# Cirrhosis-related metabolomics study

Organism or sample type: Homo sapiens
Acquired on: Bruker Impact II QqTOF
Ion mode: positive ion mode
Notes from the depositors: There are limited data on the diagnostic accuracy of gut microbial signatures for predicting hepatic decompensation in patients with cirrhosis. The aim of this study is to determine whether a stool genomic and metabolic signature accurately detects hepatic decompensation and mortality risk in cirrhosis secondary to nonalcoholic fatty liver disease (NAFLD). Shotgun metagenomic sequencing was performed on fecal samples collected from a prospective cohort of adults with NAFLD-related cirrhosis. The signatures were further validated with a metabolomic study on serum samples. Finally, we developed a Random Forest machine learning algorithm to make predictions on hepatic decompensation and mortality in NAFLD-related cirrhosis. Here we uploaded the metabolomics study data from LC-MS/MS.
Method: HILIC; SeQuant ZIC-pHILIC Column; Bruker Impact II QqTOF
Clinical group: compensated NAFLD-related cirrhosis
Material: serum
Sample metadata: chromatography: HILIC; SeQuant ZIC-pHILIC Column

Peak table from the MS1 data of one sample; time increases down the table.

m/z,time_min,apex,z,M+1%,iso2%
315.231,18.99,4.6e2,-,-,-
90.977,19.00,4.4e2,-,-,-
125.071,19.04,5.0e2,-,-,-
246.206,19.10,1.1e3,-,-,-
116.986,19.10,4.6e2,-,-,-
158.997,19.15,6.4e2,-,-,-
733.334,19.15,4.6e2,-,-,-
311.202,19.18,4.8e2,-,-,-
217.039,19.23,6.9e2,-,-,-
175.029,19.26,5.0e2,-,-,-
311.201,19.27,6.4e2,-,-,-
116.987,19.34,4.3e2,-,-,-
72.080,19.34,3.8e2,-,-,-
158.997,19.40,6.3e2,-,-,-
155.975,19.41,1.2e3,-,-,-
175.029,19.44,6.6e2,-,-,-
157.018,19.45,1.0e3,-,-,-
158.998,19.45,4.9e2,-,-,-
217.039,19.45,6.8e2,-,-,-
186.997,19.50,4.2e2,-,-,-
311.200,19.56,5.5e2,-,-,-
140.069,19.57,1.6e3,-,-,-
125.072,19.59,6.6e2,-,-,-
277.012,19.60,5.3e2,-,-,-
733.335,19.66,5.0e2,-,-,-
172.990,19.68,4.3e2,-,-,-
217.038,19.68,4.6e2,-,-,-
315.232,19.72,5.5e2,-,-,-
311.200,19.74,7.8e2,-,-,-
175.029,19.76,7.1e2,-,-,-
158.997,19.76,6.3e2,-,-,-
217.037,19.78,5.5e2,-,-,-
173.986,19.79,9.4e2,-,-,-
177.008,19.79,5.5e2,-,-,-
315.232,19.79,5.1e2,-,-,-
311.200,19.85,6.8e2,-,-,-
733.329,19.85,4.1e2,-,-,-
217.040,19.86,4.6e2,-,-,-
172.990,19.87,5.3e2,-,-,-
163.019,19.91,6.0e2,-,-,-
